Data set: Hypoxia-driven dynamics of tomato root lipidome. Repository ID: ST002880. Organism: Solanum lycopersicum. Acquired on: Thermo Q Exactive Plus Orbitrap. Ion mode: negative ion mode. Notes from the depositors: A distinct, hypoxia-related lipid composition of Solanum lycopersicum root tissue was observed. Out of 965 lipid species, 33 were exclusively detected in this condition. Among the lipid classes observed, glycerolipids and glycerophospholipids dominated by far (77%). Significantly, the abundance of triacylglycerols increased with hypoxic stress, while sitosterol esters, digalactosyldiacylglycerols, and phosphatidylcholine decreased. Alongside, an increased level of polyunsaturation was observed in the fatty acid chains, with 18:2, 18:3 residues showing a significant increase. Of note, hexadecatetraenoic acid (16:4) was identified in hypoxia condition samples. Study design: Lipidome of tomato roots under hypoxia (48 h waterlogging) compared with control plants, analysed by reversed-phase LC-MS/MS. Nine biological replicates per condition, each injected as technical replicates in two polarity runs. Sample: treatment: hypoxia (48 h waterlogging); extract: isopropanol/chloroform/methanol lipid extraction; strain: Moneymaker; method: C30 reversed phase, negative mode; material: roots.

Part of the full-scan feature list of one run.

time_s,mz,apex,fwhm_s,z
726,146.922,8.7e4,2,-
727,116.920,2.5e5,3,-
727,134.893,2.7e5,8,-
728,134.893,2.6e5,3,-
728,113.023,9.3e4,4,-
730,146.922,1.0e5,6,-
730,136.890,8.5e4,12,-
731,145.049,1.8e5,6,-
731,829.566,1.6e5,6,1
731,838.433,6.9e4,8,1
731,561.523,6.1e4,7,1
733,738.452,6.9e4,13,-
733,760.557,6.8e4,7,-
733,707.487,1.1e5,10,1
734,831.530,7.7e4,6,1
735,146.922,8.9e4,3,-
736,845.427,1.6e5,9,1
736,113.023,8.9e4,2,-
737,782.638,5.4e5,7,1
737,598.505,2.3e5,8,1
737,117.935,2.1e5,13,-
738,742.503,3.0e5,8,1
738,138.018,8.3e4,16,1
738,666.492,1.0e5,6,1
740,113.987,2.7e5,3,-
740,405.337,1.5e5,10,-
740,113.023,1.3e5,7,-
740,595.421,1.1e5,8,1
741,112.980,9.9e4,10,-
742,753.542,4.0e5,9,1
742,113.987,3.2e5,4,-
742,158.990,6.3e4,8,-
743,664.477,3.2e5,5,1
743,596.490,1.9e5,7,1
744,710.467,1.2e5,8,1
744,146.922,1.0e5,11,-
744,756.519,6.9e4,8,1
745,116.920,2.9e5,3,-
745,113.023,1.2e5,4,-
746,835.558,8.1e4,6,1
746,113.987,3.1e5,2,-
747,113.023,1.2e5,3,-
748,116.920,3.2e5,2,-
748,771.518,1.5e5,13,-
749,146.922,1.1e5,4,-
750,973.610,2.7e5,8,1
750,707.487,1.2e5,7,1
750,756.563,9.4e4,6,1
751,113.987,3.7e5,6,-
751,158.990,7.8e4,9,-
752,859.534,2.7e5,7,1
753,112.980,1.5e5,17,-
753,776.545,1.8e5,9,1
753,113.023,1.7e5,9,-
753,112.980,1.4e5,13,-
753,117.918,1.3e5,13,-
754,113.987,4.4e5,4,-
754,121.028,1.4e5,98,-
754,112.945,1.3e5,2,-
754,158.990,9.4e4,5,-
755,113.024,1.0e5,6,-
756,798.528,6.4e4,8,1
756,112.946,1.4e5,4,-
757,226.978,3.6e5,15,-
757,213.910,5.9e4,16,1
758,116.920,5.3e5,4,-
758,786.573,1.1e5,7,1
759,117.935,3.5e5,2,-
760,113.925,2.3e5,19,-
760,764.523,1.4e5,12,1
760,114.933,1.3e5,26,-
760,131.914,1.2e5,19,1
760,103.039,1.1e5,142,-
760,130.928,1.0e5,20,-
760,189.920,3.8e5,19,-
760,156.980,3.5e5,18,1
760,117.927,3.1e5,22,-
760,772.513,2.8e5,10,1
760,133.922,2.1e5,31,1
760,117.918,1.4e5,11,-
760,739.540,1.1e5,7,-
760,216.879,9.9e4,65,-
760,200.858,9.5e4,9,-
760,259.901,6.3e4,10,-
761,160.917,8.0e4,18,-
761,224.880,7.3e4,67,-
762,142.928,2.1e5,22,-
762,112.945,1.4e5,5,-
762,683.466,1.3e5,17,1
762,136.890,6.0e4,18,-
763,212.910,5.2e5,16,-
763,258.901,2.1e5,12,-
763,118.923,1.6e5,18,-
763,101.932,1.3e5,19,-
764,752.523,4.4e5,14,1
764,793.514,1.9e5,7,1
764,112.980,1.6e5,11,-
764,145.930,1.5e5,19,-
764,173.925,8.0e4,19,-
764,145.922,4.5e5,30,1
764,784.513,2.0e5,9,1
764,231.931,1.5e5,63,-
764,112.988,1.5e5,31,-
764,138.018,1.0e5,43,-
764,129.018,7.0e4,92,-
764,112.989,5.8e4,25,-
765,113.023,1.6e5,8,-
766,248.960,1.5e5,2,-
767,116.919,3.2e5,3,-
768,158.990,6.0e4,10,-
768,765.549,5.7e4,13,-
769,132.922,5.6e5,10,-
769,116.920,1.6e5,2,-
770,112.980,7.4e4,5,-
771,103.038,8.7e4,2,-
772,113.987,2.2e5,6,-
774,116.919,1.5e5,4,-
775,764.545,1.2e5,14,-
775,112.981,6.4e4,5,-
778,145.049,1.7e5,14,-
778,802.482,7.6e4,15,1
779,103.038,1.0e5,8,-
780,132.922,4.4e5,2,-
780,113.987,1.8e5,4,-
780,756.518,6.6e4,10,1
782,771.516,5.7e4,5,1
783,891.544,7.7e4,5,1
784,688.492,2.9e5,8,1
784,100.932,2.6e5,6,-
786,100.932,3.2e5,2,-
786,797.541,7.4e4,10,1
787,113.987,2.4e5,3,-
789,145.049,2.0e5,5,-
789,103.039,9.9e4,30,-
791,790.560,2.9e5,10,1
794,574.532,4.7e5,12,-
794,987.625,1.4e5,12,1
794,397.368,1.3e5,12,1
794,146.922,1.2e5,47,-
794,600.521,8.2e4,12,1
794,529.530,7.2e4,8,1
795,113.987,3.2e5,8,-
795,642.519,1.7e5,14,-
795,592.528,1.4e5,10,1
795,565.509,1.0e5,12,1
797,668.508,6.8e4,6,1
797,116.919,2.9e5,5,-
797,717.471,1.4e5,14,1
797,112.987,8.4e4,10,-
797,786.573,7.1e4,6,1
797,113.022,6.9e4,4,-
798,113.987,3.3e5,4,-
798,798.607,2.2e5,14,-
798,226.978,1.3e5,6,-
798,112.945,1.1e5,7,-
798,112.988,1.1e5,21,-
798,146.922,9.2e4,5,-
798,697.481,7.2e4,17,1
799,145.922,2.4e5,29,1
799,212.910,1.8e5,16,-
799,117.935,1.7e5,10,-
799,112.980,9.7e4,5,-
799,812.545,6.5e4,10,1
800,116.919,2.9e5,6,-
800,113.023,1.1e5,8,-
800,138.018,9.9e4,35,-
800,158.990,6.8e4,15,-
800,648.482,6.6e4,7,1
801,580.494,1.2e5,12,1
801,100.932,5.5e5,15,-
801,145.049,1.7e5,14,-
803,100.932,5.3e5,4,-
803,116.919,2.8e5,1,-
803,113.987,2.3e5,2,-
803,146.922,8.8e4,7,-
803,221.878,7.0e4,19,-
806,797.604,5.1e5,15,-
806,807.529,1.2e5,6,1
806,134.893,1.4e5,16,-
807,100.932,5.2e5,7,-
807,116.919,3.1e5,7,-
808,861.549,1.3e5,7,1
808,598.505,6.8e4,11,-
808,112.980,6.3e4,10,-
809,117.935,1.6e5,3,-
809,216.879,9.7e4,26,-
809,854.592,9.3e4,10,-
809,113.023,9.0e4,3,-
811,116.919,2.6e5,8,-
811,218.877,6.6e4,22,-
812,117.935,1.8e5,12,-
812,814.433,1.2e5,13,1
812,146.922,9.1e4,3,-
812,863.437,6.3e4,16,-
814,100.932,3.9e5,3,-
815,113.987,2.1e5,6,-
817,113.022,9.2e4,3,-
818,113.987,2.6e5,3,-
818,112.980,8.5e4,5,-
819,113.023,1.2e5,4,-
